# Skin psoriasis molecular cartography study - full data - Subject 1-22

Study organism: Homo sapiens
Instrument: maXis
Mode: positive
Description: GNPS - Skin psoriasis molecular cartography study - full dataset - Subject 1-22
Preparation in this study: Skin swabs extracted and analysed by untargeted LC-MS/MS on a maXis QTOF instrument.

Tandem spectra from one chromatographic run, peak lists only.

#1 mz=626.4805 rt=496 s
50-100% | 626.484
15-50% | 83.086	97.105	117.095	131.069	133.086	177.110	237.075	273.106	284.182	315.299	336.342	354.751	366.956	371.233	390.703	429.385	488.800	547.155	568.390
0-15% | 161.079	317.176	368.733	385.849	389.262	478.291	483.387	492.799	505.783	522.633	524.634	555.239	581.460	582.453	609.458	610.504

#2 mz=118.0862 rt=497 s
50-100% | 118.087
15-50% | 84.684	103.305

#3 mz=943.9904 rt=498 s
50-100% | 943.987
15-50% | 230.048	258.039	266.929	306.915	325.002	332.840	349.279	397.784	425.013	455.178	520.667	525.705	572.787	577.794	638.994	643.131	650.523	722.542	726.968	756.779	759.264	782.723	796.701	799.222	852.773	873.454	897.488	897.649	900.546	900.671	910.908	914.740	939.667	939.807
0-15% | 228.158

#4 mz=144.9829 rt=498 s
50-100% | 121.966	144.981
15-50% | 104.060	105.952	131.962

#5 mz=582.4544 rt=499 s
50-100% | 582.455
15-50% | 90.065	90.975	117.052	117.086	133.087	177.113	195.121	205.104	206.930	257.255	299.291	305.927	315.282	326.811	327.203	373.336	381.818	413.244	437.211	468.804	535.680	538.440	565.459	566.463	567.395	571.865	580.551
0-15% | 229.792	239.155	355.219	395.195	505.497	516.728	565.472	567.438

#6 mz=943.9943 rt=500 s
50-100% | 130.099	943.987
15-50% | 184.885	185.884	233.921	304.920	337.097	345.689	373.816	381.077	381.193	434.314	438.388	455.730	480.746	514.886	547.658	552.722	620.586	632.173	632.738	706.484	741.907	749.502	760.794	764.599	774.957	777.538	830.529	837.258	840.542	854.557	872.743	873.066	881.256	939.613

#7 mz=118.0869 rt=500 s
50-100% | 118.085
15-50% | 115.964
0-15% | 94.727

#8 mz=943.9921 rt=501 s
50-100% | 944.002
15-50% | 125.116	294.165	297.159	456.851	476.653	479.779	530.832	536.720	547.346	554.729	576.118	580.190	603.564	608.634	616.739	624.762	658.544	688.674	728.539	731.300	775.731	778.469	828.611	842.840	852.675	906.408	943.992
0-15% | 466.951	551.731	776.590	894.287	941.960

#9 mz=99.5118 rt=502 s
50-100% | 99.511
15-50% | 93.055

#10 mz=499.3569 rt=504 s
50-100% | 499.361
15-50% | 118.047	388.854
0-15% | 80.943	142.838	171.013	226.950	271.866	284.819	294.950	396.873	407.766	417.709	425.309	431.345	441.703	471.313	480.398	495.778	496.398	497.262	497.404

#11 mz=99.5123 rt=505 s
50-100% | 81.036	90.120	90.505	97.010	97.517	99.512

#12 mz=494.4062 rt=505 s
50-100% | 180.922	184.889	185.884	229.931	233.034	239.029	242.852	249.138	269.175	282.827	355.231	361.055	418.226	449.389	450.393	451.395	492.424	494.410
15-50% | 177.113	465.831	477.379	479.392	480.559	489.975	492.120
0-15% | 182.831

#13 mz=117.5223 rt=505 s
50-100% | 117.105	117.963

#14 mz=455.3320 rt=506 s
50-100% | 455.335
0-15% | 85.063	85.107	185.886	225.864	237.094	255.123	284.823	320.795	325.225	331.015	378.752	420.832	435.288	437.095	451.914

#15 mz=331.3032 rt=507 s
50-100% | 115.058	131.085	135.013	136.043	172.101	207.125	249.166
15-50% | 228.877	276.864	308.890

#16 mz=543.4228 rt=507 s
50-100% | 543.419
15-50% | 140.074	142.997	165.058	178.989	185.892	190.904	191.000	229.250	233.079	235.798	242.849	263.920	274.863	278.902	282.884	283.262	341.154	342.771	342.797	346.906	360.322	368.241	380.154	404.777	406.743	452.815	462.798	463.140	523.400	524.416	540.397

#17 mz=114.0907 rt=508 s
50-100% | 114.092
15-50% | 113.517	114.064

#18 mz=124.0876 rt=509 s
50-100% | 124.087
0-15% | 123.094	124.042	124.062

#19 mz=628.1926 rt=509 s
50-100% | 223.062	299.065	355.069	371.103	372.103
15-50% | 224.064	225.045	266.998	268.976	285.009	297.084	298.074	300.059	356.073	359.028	373.100	431.085	445.121
0-15% | 132.985	149.046	195.124	207.031	265.024	267.992	270.004	281.046	293.173	293.333	303.029	341.017	355.115	357.084	438.092	445.174	624.519	624.823

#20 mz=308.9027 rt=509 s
50-100% | 162.907	220.088	252.226	255.288	276.874
15-50% | 82.944	123.079	146.899	168.049	247.049	258.890	267.111	272.876	290.887	292.316	307.139
0-15% | 177.087

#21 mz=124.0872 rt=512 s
50-100% | 124.086
0-15% | 123.090	123.962	124.037

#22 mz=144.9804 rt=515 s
50-100% | 97.990	103.950	104.048	121.965	131.960
15-50% | 122.016

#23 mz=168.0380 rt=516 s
50-100% | 151.079
15-50% | 133.929
0-15% | 90.994

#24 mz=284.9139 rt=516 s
50-100% | 80.950	256.901	261.892
15-50% | 90.975	100.952	163.148	182.178	216.920	220.870	222.984	230.890	233.899	234.904	235.935	242.118	243.882	265.129	279.912

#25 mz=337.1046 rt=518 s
50-100% | 97.101	142.126	151.093	200.982	210.959	233.899	248.978	255.974	256.258	266.185	268.298	276.880	280.878	290.894	319.148	321.314	337.103
15-50% | 267.215	335.177

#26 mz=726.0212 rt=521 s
50-100% | 117.088	140.065	159.833	176.136	192.071	216.171	217.049	233.180	264.191	299.738	302.204	302.232	326.323	331.225	337.103	337.145	385.233	386.713	389.207	393.287	402.995	415.275	427.764	465.157	476.324	523.693	545.864	547.751	599.420	640.528	679.477	707.658	722.452
15-50% | 361.210	564.379	620.408

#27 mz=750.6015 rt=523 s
50-100% | 413.271	414.272
15-50% | 113.136	172.989	173.096	184.896	281.291	284.793	300.817	301.151	308.908	309.131	309.278	311.839	324.815	365.150	415.279	418.982	421.219	431.262	451.365	514.426	553.751	584.629	634.956	653.432	655.197	662.545	702.205	713.688	733.544	747.577	747.653	747.860	748.159	748.564

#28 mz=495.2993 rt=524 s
50-100% | 495.297
15-50% | 133.088	153.006	179.921	300.169	362.196	386.017	417.372
0-15% | 162.909	165.116	177.828	185.074	190.904	239.152	271.797	320.869	337.160	344.754	390.809	399.459	406.735	425.834	426.782	449.382	450.943	451.362	456.341	466.805	467.755	472.267	477.401	489.825	493.576

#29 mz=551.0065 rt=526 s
50-100% | 158.807	266.140	321.931	528.989
15-50% | 76.077	80.945	163.130	167.184	175.919	184.893	231.195	241.961	242.890	288.823	308.974	319.965	324.834	367.737	383.752	385.740	400.767	418.795	436.874	451.957	472.950	474.083	483.763	504.791	505.689	508.380	527.990	535.441	535.666	537.005	537.493	540.989

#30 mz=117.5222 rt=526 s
50-100% | 116.948	117.978

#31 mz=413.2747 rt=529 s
50-100% | 116.998	162.914	189.014	248.878	297.831	369.787	371.832	389.835	411.190	411.311	411.339
15-50% | 265.191	275.097	276.861	295.090	300.806	350.191
0-15% | 372.779

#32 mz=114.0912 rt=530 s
50-100% | 114.091
15-50% | 113.066
0-15% | 113.863	113.930	114.032

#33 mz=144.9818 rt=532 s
50-100% | 144.981
15-50% | 87.018	103.956	104.050	121.965	122.975	135.969

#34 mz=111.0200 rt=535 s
50-100% | 78.967	97.011	100.010	106.017	107.132	109.021
15-50% | 78.998	88.002	97.075	101.008	107.013	107.091	109.096

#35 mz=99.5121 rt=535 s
50-100% | 79.000	97.008	99.512
15-50% | 98.002

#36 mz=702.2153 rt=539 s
50-100% | 223.065	225.046	299.065	355.072	445.116
15-50% | 133.084	158.955	184.890	216.923	224.069	252.965	270.965	280.801	282.049	285.009	303.017	309.286	312.844	334.751	341.073	342.772	358.069	359.029	361.172	371.099	372.102	373.089	416.034	429.109	430.091	431.093	446.114	463.701	507.356	664.615	688.548

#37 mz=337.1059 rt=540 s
50-100% | 337.110
15-50% | 100.079	188.795	190.902	213.116	222.916	258.858	276.877	303.311	320.286	326.158	329.191
0-15% | 224.966	309.320

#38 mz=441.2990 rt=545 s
50-100% | 441.302
15-50% | 151.150	396.703
0-15% | 158.965	171.000	182.901	189.011	203.193	216.917	217.052	253.161	268.973	271.103	302.931	310.384	316.674	340.809	343.969	344.013	346.795	391.077	391.167	396.833

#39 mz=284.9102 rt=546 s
50-100% | 192.876	216.921	233.898	246.906	251.907	256.178	263.896	279.922
15-50% | 90.990	116.974	126.056	126.964	194.891	210.881	216.891	216.961	228.898	234.901	239.884	240.880	243.879	252.902	253.902	261.888	262.894	262.930	279.899	280.911
0-15% | 164.846

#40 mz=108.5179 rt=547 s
50-100% | 88.002	106.014
